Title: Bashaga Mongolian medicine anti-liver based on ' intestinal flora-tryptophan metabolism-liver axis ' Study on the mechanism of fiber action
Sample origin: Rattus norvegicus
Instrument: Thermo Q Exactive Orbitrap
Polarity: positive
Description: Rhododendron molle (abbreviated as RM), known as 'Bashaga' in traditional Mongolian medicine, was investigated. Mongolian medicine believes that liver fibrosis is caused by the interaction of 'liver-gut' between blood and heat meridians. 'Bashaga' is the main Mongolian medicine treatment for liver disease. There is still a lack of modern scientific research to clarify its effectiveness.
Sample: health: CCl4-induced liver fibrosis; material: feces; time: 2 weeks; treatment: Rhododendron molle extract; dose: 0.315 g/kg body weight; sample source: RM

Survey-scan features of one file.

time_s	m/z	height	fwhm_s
600	447.347	2.2e5	26
602	226.619	1.8e6	6
602	495.308	1.7e6	9
602	525.316	1.7e6	9
602	379.284	1.6e6	9
602	578.420	1.6e6	9
602	473.345	1.4e6	9
602	455.314	1.3e6	17
602	570.420	1.2e6	11
602	401.342	1.0e6	11
602	446.326	9.9e5	15
602	303.232	9.1e5	11
602	503.333	7.4e5	11
602	499.282	4.9e5	11
602	860.039	3.4e5	17
602	882.052	2.6e5	9
602	775.437	2.6e5	24
602	174.957	2.5e5	15
602	464.284	2.4e5	15
602	677.401	2.1e5	13
604	319.284	2.5e6	9
604	424.364	2.2e6	13
604	322.274	2.0e6	6
604	341.266	1.8e6	9
604	363.311	1.6e6	6
604	385.292	1.5e6	9
604	371.294	1.3e6	17
604	297.240	1.0e6	11
604	415.321	9.4e5	11
604	380.337	9.0e5	9
604	437.303	7.4e5	9
604	374.272	7.4e5	17
604	411.287	7.0e5	13
604	459.346	6.2e5	22
604	879.575	4.5e5	17
604	838.026	3.6e5	26
604	901.588	3.2e5	17
604	384.238	2.4e5	52
604	162.113	1.9e5	35
606	397.343	2.3e6	11
606	395.294	9.3e5	13
606	794.502	3.8e5	15
608	526.395	1.5e6	15
608	200.228	9.7e5	67
608	376.284	7.9e5	11
608	813.536	5.6e5	26
608	835.549	5.1e5	22
608	531.349	3.8e5	20
608	704.128	2.0e5	15
608	507.231	1.9e5	41
610	397.383	1.9e6	30
610	357.279	1.6e6	11
610	335.151	1.3e6	7
610	499.376	1.0e6	20
610	425.378	9.0e5	11
610	471.346	8.8e5	9
610	747.496	6.8e5	24
610	269.247	6.5e5	13
610	663.480	6.4e5	13
610	352.321	5.7e5	17
610	857.562	5.0e5	24
610	725.483	4.9e5	28
610	674.778	4.9e5	17
610	632.458	4.0e5	13
610	816.013	3.8e5	20
610	749.974	3.6e5	30
610	937.611	3.6e5	26
610	259.206	2.8e5	11
610	690.770	2.3e5	11
613	462.274	2.3e6	9
613	443.352	2.0e6	13
613	399.358	1.7e6	13
613	358.331	1.6e6	15
613	381.348	1.4e6	7
613	423.326	1.3e6	9
613	413.304	8.3e5	11
613	791.522	6.9e5	24
613	417.244	6.4e5	32
613	110.522	5.9e5	48
613	771.987	5.2e5	28
613	794.000	4.0e5	22
613	939.086	3.3e5	20
613	632.738	3.3e5	30
613	445.277	2.6e5	15
613	961.601	2.5e5	11
613	249.185	2.5e5	17
613	172.170	2.4e5	35
615	407.330	2.4e6	9
615	285.279	2.0e6	9
615	633.470	1.0e6	9
615	517.352	6.1e5	17
615	769.509	4.5e5	28
615	689.454	3.8e5	26
615	231.174	3.5e5	20
615	484.350	3.5e5	13
615	958.622	3.1e5	20
615	919.550	2.2e5	13
617	245.226	2.1e6	9
617	281.247	1.8e6	9
617	226.619	9.7e5	9
617	443.298	7.9e5	9
617	646.745	5.3e5	26
617	340.285	4.8e5	15
617	382.243	4.6e5	26
617	615.742	3.5e5	30
617	661.754	3.5e5	33
617	117.960	3.2e5	43
617	705.948	2.1e5	15
619	870.570	1.6e6	26
619	892.583	1.4e6	24
619	873.047	1.2e6	24
619	427.303	1.0e6	9
619	849.559	9.7e5	22
619	914.596	9.1e5	24
619	291.232	9.0e5	11
619	895.060	8.9e5	24
619	632.069	7.9e5	15
619	936.609	6.8e5	24
619	485.324	6.0e5	15
619	917.073	5.8e5	22
619	132.035	5.7e5	30
619	659.769	5.7e5	26
619	201.234	5.2e5	71
619	645.093	5.2e5	28
619	630.418	5.1e5	26
619	130.154	4.9e5	46
619	133.530	4.7e5	45
619	747.998	4.7e5	20
619	178.991	4.6e5	41
619	445.331	4.1e5	13
619	282.910	3.9e5	28
619	852.539	3.8e5	13
619	725.985	3.7e5	22
619	374.303	3.6e5	13
619	602.719	3.2e5	32
619	659.446	3.0e5	19
619	727.960	3.0e5	20
619	100.013	2.4e5	32
619	633.721	2.3e5	20
621	441.300	2.0e6	11
621	399.272	1.9e6	9
621	191.107	1.8e6	9
621	425.305	1.6e6	9
621	851.034	1.5e6	22
621	111.519	1.2e6	37
621	151.075	1.2e6	13
621	112.520	1.0e6	24
621	367.189	1.0e6	11
621	205.122	9.5e5	9
621	809.485	8.6e5	17
621	831.499	7.4e5	19
621	853.510	7.3e5	19
621	875.524	5.9e5	17
621	617.394	5.7e5	15
621	112.518	5.3e5	24
621	153.993	4.7e5	54
621	111.985	3.9e5	56
621	897.538	3.7e5	22
621	703.470	3.4e5	17
621	447.346	2.6e5	13
621	243.211	2.5e5	28
621	512.379	2.5e5	15
623	479.277	9.6e5	9
623	208.021	2.7e5	24
626	169.977	2.5e6	69
626	342.300	2.5e6	9
626	826.544	2.2e6	24
626	455.349	2.2e6	11
626	120.026	1.3e6	62
626	355.245	1.3e6	9
626	100.510	1.3e6	34
626	223.988	1.2e6	80
626	158.986	9.9e5	45
626	383.367	8.1e5	19
626	852.037	7.7e5	24
626	446.264	6.6e5	26
626	115.964	6.2e5	49
626	850.061	5.6e5	24
626	142.984	5.5e5	39
626	165.991	4.8e5	49
626	324.289	4.4e5	13
626	145.981	4.0e5	62
626	203.971	3.8e5	54
626	185.008	3.6e5	58
626	543.351	3.2e5	9
626	604.370	3.1e5	15
626	293.247	2.7e5	11
626	421.794	2.6e5	13
626	529.340	2.4e5	17
626	764.486	2.1e5	21
628	782.517	2.3e6	22
628	415.357	2.2e6	13
628	804.530	2.2e6	24
628	807.008	1.7e6	17
628	760.504	1.7e6	28
628	829.021	1.7e6	19
628	784.995	1.5e6	28
628	143.981	1.4e6	54
628	112.520	1.4e6	32
628	350.290	1.3e6	9
628	762.982	1.3e6	26
628	273.257	1.3e6	11
628	716.478	1.2e6	30
628	380.316	1.2e6	6
628	132.035	9.6e5	36
628	165.983	8.8e5	106
628	201.976	7.2e5	67
628	152.995	7.0e5	56
628	179.986	6.2e5	69
628	333.263	5.3e5	11
628	616.077	5.1e5	28
628	413.377	5.1e5	9
628	601.067	4.5e5	32
628	143.959	3.3e5	30
628	702.213	2.7e5	11
628	198.017	2.4e5	9
630	465.334	2.5e6	9
630	451.318	2.1e6	9
630	395.331	8.9e5	11
630	121.024	7.5e5	28
630	114.017	7.5e5	45
630	739.494	7.3e5	30
630	787.472	6.9e5	24
630	483.345	6.6e5	19
630	765.961	4.8e5	28
630	149.096	3.8e5	11
630	142.991	3.5e5	47
630	155.991	3.2e5	39
630	111.025	2.3e5	28
630	441.261	2.3e5	24
632	336.289	1.8e6	9
632	443.352	1.6e6	13
632	177.164	1.6e6	11
632	429.336	1.5e6	15
632	391.336	1.4e6	13
632	470.336	1.4e6	11
632	740.968	1.2e6	21
632	471.344	9.7e5	7
632	377.341	7.3e5	9
632	694.464	7.0e5	24
632	431.352	6.1e5	17
632	328.321	5.0e5	17
632	259.205	4.8e5	15
632	215.179	3.9e5	15
632	437.340	3.3e5	15
632	133.033	3.0e5	37
632	810.488	3.0e5	21
634	417.300	2.5e6	9
634	393.299	2.3e6	9
634	186.981	1.7e6	84
634	738.491	1.4e6	24
634	718.956	8.8e5	28
634	108.518	4.9e5	47
634	153.011	4.5e5	47
634	628.426	2.9e5	13
634	737.501	2.3e5	26
636	205.017	2.2e6	69
636	183.010	2.1e6	69
636	540.535	1.8e6	11
636	469.329	1.6e6	11
636	140.991	1.4e6	62
636	397.345	1.1e6	30
636	303.232	1.0e6	6
636	140.996	9.8e5	75
636	163.991	9.4e5	69
636	196.017	9.2e5	54
636	574.388	7.4e5	11
636	257.226	5.3e5	21
636	765.459	5.2e5	34
636	743.447	4.2e5	24
636	100.957	4.1e5	60
636	425.369	4.0e5	13
636	576.865	3.8e5	8
636	113.519	3.7e5	32
636	354.300	3.5e5	13
636	721.434	3.5e5	19
636	504.441	3.2e5	11
638	372.347	2.1e6	8
638	200.228	1.5e6	52
638	209.013	1.2e6	45
638	109.522	1.2e6	37
638	763.483	1.1e6	28
638	552.374	8.8e5	8
638	694.967	7.8e5	26
638	378.334	7.2e5	11
638	130.154	7.2e5	15
638	672.452	5.7e5	32
638	498.327	5.0e5	13
638	674.930	4.2e5	30
638	140.985	4.0e5	45
638	228.007	3.7e5	64
638	379.336	3.2e5	15
638	199.975	3.0e5	15
638	188.979	2.8e5	71
641	463.282	2.2e6	8
641	191.107	1.8e6	8
641	109.023	1.8e6	56
641	408.302	1.3e6	8
641	457.331	1.2e6	11
641	407.294	1.1e6	8
641	425.305	1.0e6	9
641	497.323	9.3e5	11
641	226.012	7.7e5	77
641	530.361	7.0e5	13
641	696.943	6.8e5	32
641	554.852	6.7e5	8
641	130.533	6.1e5	19
641	589.911	5.8e5	17
641	532.838	5.6e5	13
641	128.951	5.0e5	71
641	399.362	4.9e5	11
641	110.519	4.6e5	45
641	142.987	4.5e5	62
641	180.990	3.9e5	54
641	182.022	3.9e5	60
641	591.889	3.2e5	9
641	652.916	2.6e5	13
643	313.273	1.7e6	9
643	573.333	9.7e5	6
643	306.279	8.4e5	11
643	561.397	2.2e5	13
645	567.402	1.9e6	11
645	399.326	1.3e6	13
645	305.247	8.5e5	13
645	405.351	8.3e5	17
645	553.256	7.0e5	9
645	385.346	4.0e5	21
647	423.326	2.0e6	21
647	637.305	1.5e6	9
647	391.320	1.4e6	15
647	411.326	1.0e6	9
647	314.305	8.7e5	9
647	309.279	8.6e5	13
647	910.608	7.1e5	13
647	443.313	6.4e5	13
647	503.836	6.1e5	32
647	589.410	6.1e5	17
647	567.899	6.0e5	11
647	635.485	5.4e5	15
647	526.351	5.3e5	24
647	547.862	5.2e5	24
647	397.310	4.3e5	15
647	954.635	3.9e5	13
647	639.506	3.9e5	9
647	409.382	3.7e5	28
647	345.204	3.4e5	13
647	473.309	2.9e5	24
647	459.310	2.8e5	34
647	607.493	2.5e5	11
647	589.482	2.4e5	21
647	374.225	2.4e5	13
647	477.297	2.4e5	9
647	123.092	2.3e5	17
647	403.246	2.3e5	28
649	523.372	1.5e6	15
649	381.204	1.3e6	13
649	424.331	1.0e6	17
649	383.331	9.6e5	28
649	439.357	9.5e5	26
649	545.384	9.3e5	28
649	451.318	9.1e5	9
649	481.293	8.6e5	13
649	395.334	8.2e5	11
649	485.324	6.6e5	15
649	866.582	6.1e5	13
649	822.556	6.0e5	19
649	398.241	5.8e5	51
649	600.415	5.5e5	13
649	383.200	5.5e5	15
649	661.464	3.1e5	47
649	132.102	2.9e5	9
649	670.364	2.8e5	17
651	311.679	1.9e6	6
651	495.344	1.7e6	11
651	388.288	1.3e6	9
651	407.331	7.7e5	13
651	381.315	5.7e5	13
651	778.531	5.5e5	15
651	473.363	5.2e5	15
651	511.339	3.5e5	13
651	308.295	3.4e5	13
651	827.511	3.0e5	11
653	439.319	1.7e6	15
653	501.358	1.6e6	17
653	333.240	1.2e6	15
653	513.338	1.1e6	19
653	499.282	8.1e5	11
653	525.849	6.5e5	28
653	205.122	4.5e5	21
653	445.278	4.0e5	17
653	504.338	3.6e5	36
653	559.397	3.5e5	19
653	427.303	2.7e5	11
653	181.988	2.4e5	26
655	217.195	2.5e6	9
655	282.279	1.9e6	11
655	338.269	1.8e6	6
655	629.475	1.5e6	19
655	463.317	1.5e6	9
655	339.163	1.5e6	9
